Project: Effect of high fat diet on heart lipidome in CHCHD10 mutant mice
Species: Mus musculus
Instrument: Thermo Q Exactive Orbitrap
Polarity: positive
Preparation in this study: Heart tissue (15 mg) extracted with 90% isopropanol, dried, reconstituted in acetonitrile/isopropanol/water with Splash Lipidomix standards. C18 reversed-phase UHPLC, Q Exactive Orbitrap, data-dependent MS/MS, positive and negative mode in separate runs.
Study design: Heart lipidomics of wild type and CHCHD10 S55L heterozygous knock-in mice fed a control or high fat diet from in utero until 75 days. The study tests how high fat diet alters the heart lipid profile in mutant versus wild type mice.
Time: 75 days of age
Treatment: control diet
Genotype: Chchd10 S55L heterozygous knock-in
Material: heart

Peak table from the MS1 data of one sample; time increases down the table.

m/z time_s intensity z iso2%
940.522 919 3.4e5 - -
783.630 921 2.0e6 - -
872.535 921 1.9e6 - -
786.528 921 1.0e6 1 -
801.538 921 6.5e5 2 -
991.486 921 6.3e5 - -
902.523 921 5.3e5 - -
924.504 921 5.2e5 - -
851.551 921 4.8e5 - -
738.539 921 4.7e5 - -
825.541 921 4.2e5 - -
991.635 921 3.8e5 - -
739.543 921 3.7e5 - -
793.558 922 1.5e6 2 -
569.541 922 1.0e6 - -
905.503 922 9.4e5 - -
1195.328 922 8.7e5 2 -
1184.338 922 4.8e5 1 -
637.306 922 3.6e5 - -
840.622 923 1.2e6 1 -
868.531 923 8.5e5 - -
827.607 923 5.5e5 - -
875.543 923 4.8e5 - -
836.550 923 4.0e5 - -
822.527 924 3.4e6 1 -
805.050 924 2.2e6 1 -
861.545 924 1.2e6 1 -
937.677 924 9.7e5 1 -
792.546 924 8.7e5 - -
846.598 924 7.8e5 - -
839.543 924 4.3e5 - -
878.572 925 3.0e6 1 -
782.628 925 3.0e6 - -
782.665 925 2.6e6 1 -
883.533 925 1.3e6 1 -
718.538 925 8.5e5 1 -
328.303 925 7.0e5 1 -
941.537 925 5.3e5 - -
934.506 925 3.4e5 - -
601.518 926 3.3e6 1 -
762.507 926 1.7e6 1 -
788.609 928 5.7e5 - -
688.489 930 6.6e5 1 -
882.598 931 4.4e6 1 -
747.516 931 2.9e6 1 16
715.575 931 7.1e5 1 -
785.467 931 6.5e5 1 -
838.533 931 4.2e5 - -
791.479 932 9.2e5 1 -
724.630 932 4.6e5 - -
928.591 932 2.4e5 - -
1197.745 933 7.5e5 1 -
904.589 935 2.7e6 1 18
909.545 935 1.5e6 1 17
741.554 935 1.3e6 1 9
632.527 935 1.2e6 - -
887.561 935 1.2e6 1 16
576.466 935 7.0e5 1 -
1167.702 935 6.9e5 1 33
1046.659 935 5.2e5 1 29
742.476 935 4.4e5 1 -
925.516 935 2.8e5 1 -
1024.674 935 2.4e5 1 -
468.513 935 2.4e5 - -
553.389 936 2.5e6 1 7
627.534 936 2.1e6 1 13
720.496 936 1.6e6 1 13
569.363 936 7.8e5 1 -
575.444 936 6.5e5 1 -
603.525 936 4.1e5 - -
931.528 936 3.9e5 1 -
794.534 936 3.8e5 - -
313.273 937 3.9e5 - -
917.509 937 3.0e5 1 -
890.573 938 2.2e6 1 -
613.518 938 1.9e6 1 10
795.512 938 1.4e6 1 -
895.529 938 1.3e6 1 22
873.541 938 1.1e6 - -
618.511 938 7.9e5 1 -
773.532 938 7.4e5 1 -
589.461 938 6.1e5 1 -
822.598 938 5.5e5 1 -
750.505 938 5.1e5 1 -
633.530 938 4.6e5 1 -
604.497 938 2.8e5 - -
729.607 938 2.6e5 - -
710.592 938 2.5e5 1 -
795.570 939 2.6e6 1 6
569.384 939 6.8e5 1 -
565.432 939 4.3e5 - -
592.461 939 3.5e5 - -
585.358 939 3.4e5 1 -
817.494 939 2.8e5 1 -
788.557 940 2.1e6 1 98
786.601 940 1.1e6 1 -
788.611 940 6.2e5 1 -
760.585 940 5.4e5 1 -
836.515 940 4.8e5 1 -
838.571 940 2.9e5 1 -
1181.750 942 4.4e6 1 27
814.536 942 2.7e6 1 29
388.342 942 9.6e5 - -
728.603 942 5.8e5 - -
816.588 943 4.7e6 1 15
564.428 943 1.2e6 - -
799.516 943 1.2e6 1 13
810.530 943 8.5e5 1 19
1163.741 943 3.6e5 - -
548.539 943 3.0e5 1 -
890.651 943 2.4e5 1 -
802.477 944 1.6e6 1 16
736.487 944 1.2e6 1 -
752.461 944 2.8e5 1 -
429.372 944 2.8e5 1 -
786.502 945 4.8e6 1 -
793.508 945 7.9e5 - -
516.425 945 2.6e5 1 -
815.486 945 2.6e5 1 -
740.558 946 1.8e6 - -
880.581 946 1.7e6 1 -
754.550 946 1.6e6 - -
808.484 946 7.6e5 1 -
623.502 946 3.8e5 1 -
746.511 947 1.4e6 - -
794.508 947 1.0e6 - -
768.493 947 4.6e5 - -
389.345 947 2.4e5 - -
750.563 947 2.4e5 - -
819.510 949 5.6e5 - -
813.500 949 5.1e5 1 -
896.560 949 4.0e5 1 -
478.461 949 2.7e5 1 -
821.587 949 2.4e5 - -
339.289 950 5.0e6 1 3
797.529 950 3.6e6 1 -
792.574 950 3.4e6 1 -
892.569 950 2.8e6 1 17
775.547 950 2.5e6 - -
776.522 950 1.3e6 - -
759.563 950 1.2e6 1 -
914.549 950 4.3e5 - -
392.287 950 2.4e5 - -
776.556 951 2.4e6 - -
767.533 951 6.5e5 - -
890.634 951 5.4e5 1 -
611.539 951 2.7e5 - -
876.621 951 2.5e5 - -
870.538 952 3.4e6 1 25
832.501 952 1.3e6 1 -
832.518 952 1.0e6 - -
939.542 952 1.0e6 1 -
812.515 952 4.6e5 - -
926.570 952 4.3e5 - -
922.549 952 3.2e5 - -
734.576 952 3.0e5 1 -
790.537 953 2.9e6 1 -
766.571 953 2.0e6 1 10
760.486 953 5.4e5 - -
745.584 953 2.8e5 1 -
913.526 954 2.4e6 - -
738.504 956 3.3e6 1 -
896.532 956 1.2e6 - -
836.540 956 9.1e5 1 -
865.623 956 4.8e5 - -
829.054 958 3.1e6 1 -
818.055 958 1.9e6 - -
445.120 958 7.7e5 - -
462.146 959 9.0e5 - -
918.588 960 1.9e6 1 -
446.119 960 4.0e5 - -
890.522 963 1.5e6 - -
817.562 964 2.0e6 1 -
825.539 964 1.5e6 - -
847.537 965 9.7e5 - -
790.573 966 2.9e6 1 -
569.541 966 1.9e6 - -
340.356 966 3.2e5 - -
601.519 967 2.6e6 1 -
422.761 967 9.3e5 - -
896.566 968 2.6e6 1 -
878.575 968 1.8e6 1 -
961.672 968 8.4e5 - -
480.549 969 1.1e6 - -
864.619 969 1.0e6 - -
816.589 969 9.4e5 - -
850.607 969 7.0e5 - -
764.557 971 4.0e6 1 -
716.558 971 8.7e5 - -
767.533 971 3.8e5 - -
933.544 972 4.5e6 1 22
841.557 972 1.1e6 - -
861.544 972 1.0e6 - -
778.478 972 8.2e5 - -
913.570 973 1.5e6 - -
599.501 973 7.7e5 1 -
949.513 973 7.6e5 - -
776.583 973 7.4e5 - -
955.526 973 5.8e5 - -
1004.561 973 4.5e5 - -
870.537 974 3.6e6 1 -
762.502 974 3.4e6 1 -
922.580 974 2.1e6 1 -
532.411 974 8.4e5 - -
696.494 974 5.1e5 - -
912.524 974 3.4e5 - -
904.589 975 2.7e6 1 25
627.534 975 2.6e6 1 12
913.526 975 1.6e6 1 24
939.541 975 8.3e5 1 -
882.596 975 7.0e5 - -
786.503 975 6.6e5 - -
890.634 975 3.6e5 - -
777.532 975 3.5e5 - -
802.594 975 3.2e5 - -
778.574 976 3.3e6 1 10
887.562 976 1.1e6 1 24
810.479 976 7.6e5 1 -
821.589 976 5.4e5 - -
842.558 976 4.7e5 - -
736.487 976 3.7e5 - -
794.509 978 4.8e6 1 17
714.507 978 1.8e6 1 -
909.547 978 1.0e6 1 -
625.516 978 2.9e5 - -
944.560 978 2.6e5 - -
792.589 979 4.5e6 1 8
884.611 979 1.5e6 1 -
816.488 979 6.2e5 - -
728.518 980 4.8e6 1 14
391.284 980 7.9e5 1 -
862.621 980 7.1e5 1 -
813.498 980 2.8e5 - -
481.472 980 2.8e5 - -
553.388 980 2.4e5 - -
777.055 981 4.9e5 - -
338.341 981 3.2e5 - -
768.548 981 3.1e5 - -
824.616 981 3.1e5 - -
789.618 981 2.6e5 - -
744.494 982 1.5e6 1 -
372.318 982 1.2e6 - -
810.534 982 9.6e5 1 -
726.058 982 7.5e5 - -
1128.836 982 3.9e5 - -
742.530 983 4.3e6 1 -
522.597 983 1.7e6 1 -
1076.841 983 6.8e5 1 -
787.526 983 5.0e5 - -
912.637 983 4.3e5 - -
881.582 983 4.1e5 - -
804.589 985 1.0e6 1 -
722.547 985 7.1e5 2 -
796.583 986 2.7e6 1 21
795.570 986 2.0e6 - -
812.541 986 8.2e5 - -
774.579 986 4.4e5 - -
868.567 987 1.5e6 1 -
752.521 987 9.9e5 - -
874.494 988 2.3e6 1 -
818.605 988 7.4e5 1 -
276.933 988 2.3e5 - -
794.567 989 4.4e6 - -
880.507 989 1.1e6 1 -
721.585 989 6.0e5 - -
937.665 990 1.1e6 - -
615.532 990 5.0e5 - -
760.626 991 3.1e6 1 -
754.533 991 3.1e6 1 -
894.584 991 1.6e6 - -
766.573 993 4.5e6 - -
740.557 993 1.2e6 - -
820.522 994 4.3e6 1 -
746.512 994 2.6e6 1 -
782.769 995 9.7e5 - -
577.518 996 4.4e6 1 -
767.575 997 2.5e6 - -
850.559 998 3.3e6 1 -
864.568 998 1.2e6 - -
782.707 1000 2.3e6 - -
880.589 1002 3.8e6 1 -
341.304 1002 3.7e6 - -
925.516 1002 2.5e6 - -
583.323 1002 2.1e6 - -
603.291 1002 1.4e6 - -
603.534 1003 4.2e6 - -
645.544 1003 2.7e6 - -
988.683 1003 2.7e6 1 -
361.273 1003 6.4e5 - -
932.616 1004 3.4e6 - -
872.563 1004 1.9e6 1 -
768.588 1004 1.8e6 - -
831.568 1004 1.7e6 - -
809.523 1005 2.5e6 - -
732.603 1006 1.3e6 - -
631.547 1006 1.1e6 - -
756.552 1006 1.0e6 - -
653.549 1008 4.0e6 1 -
898.579 1008 2.9e6 1 -
844.566 1008 2.7e6 - -
913.579 1008 2.6e6 1 -
865.641 1008 2.3e6 1 -
734.511 1008 2.1e6 - -
933.621 1008 1.2e6 - -
391.284 1008 1.1e6 - -
926.520 1008 1.1e6 - -
830.565 1009 3.4e6 - -
884.617 1009 1.6e6 - -
860.614 1010 2.8e6 - -
846.540 1012 1.0e6 - -
742.574 1013 2.4e6 - -
902.588 1013 1.8e6 1 -
796.525 1016 3.5e6 1 -
762.527 1016 1.8e6 - -
551.503 1019 1.8e6 - -
769.564 1020 2.3e6 - -
722.512 1022 2.5e6 - -
885.547 1024 2.2e6 - -
770.565 1025 1.7e6 - -
815.550 1026 2.3e6 - -
848.563 1026 1.2e6 - -
580.527 1027 1.3e6 - -
827.560 1028 1.8e6 - -
700.232 1028 1.8e6 1 -
834.530 1028 1.6e6 - -
771.514 1030 3.6e6 1 -
826.560 1030 1.9e6 - -
742.576 1030 8.1e5 - -
822.542 1032 4.1e6 1 -
784.681 1032 3.4e6 - -
758.626 1032 3.3e6 - -
909.544 1033 1.2e6 - -
706.541 1033 6.0e5 - -
615.536 1033 4.3e5 - -
804.548 1034 1.7e6 1 -
532.410 1034 6.9e5 - -
727.574 1035 1.8e6 - -
1089.751 1035 1.2e6 - -
734.561 1036 1.1e6 - -
724.528 1037 2.4e6 - -
842.640 1037 1.2e6 - -
834.518 1037 9.6e5 - -
857.586 1037 8.0e5 - -
910.551 1037 4.3e5 - -
814.573 1039 4.6e6 1 -
778.476 1039 1.7e6 1 -
810.521 1039 1.1e6 - -
820.547 1039 1.0e6 1 -
841.641 1040 1.1e6 - -
641.303 1040 8.1e5 - -
846.541 1041 1.8e6 - -
690.541 1042 2.2e6 1 -
804.493 1042 1.4e6 1 -
700.571 1043 2.8e6 1 -
867.655 1043 1.3e6 - -
682.560 1044 1.3e6 - -
499.521 1044 9.0e5 - -
778.535 1045 3.5e6 1 -
745.558 1045 1.0e6 - -
823.543 1045 9.6e5 - -
913.580 1047 3.1e6 1 -
749.615 1047 1.6e6 - -
776.597 1047 1.3e6 - -
784.523 1048 4.2e6 - -
850.557 1048 3.2e6 1 -
878.589 1048 1.4e6 - -
751.601 1048 1.2e6 - -
882.582 1048 8.1e5 - -
785.511 1049 2.7e6 - -
820.579 1049 2.0e6 - -
927.532 1050 1.2e6 - -
716.555 1051 4.6e6 1 -
492.477 1051 7.1e5 - -
775.593 1052 3.1e6 - -
749.578 1052 9.5e5 - -
777.559 1052 6.2e5 - -
757.635 1053 9.0e5 - -
738.621 1053 8.6e5 - -
339.289 1053 3.2e5 - -
818.565 1055 2.3e6 1 -
814.570 1055 2.1e6 - -
576.570 1055 1.2e6 - -
1191.771 1055 9.9e5 1 -
918.686 1055 9.7e5 - -
742.572 1055 7.9e5 - -
341.305 1055 5.4e5 - -
774.590 1056 4.6e6 - -
641.550 1056 1.9e6 1 -
792.665 1056 1.4e6 - -
754.477 1056 1.1e6 1 -
388.341 1056 6.6e5 - -
865.575 1056 6.0e5 - -
901.580 1057 9.6e5 - -
817.641 1057 9.3e5 - -
998.286 1057 7.9e5 - -
918.607 1058 2.1e6 1 -
856.570 1058 1.3e6 1 -
780.588 1058 8.2e5 - -
494.566 1058 7.4e5 - -
429.372 1058 6.1e5 - -
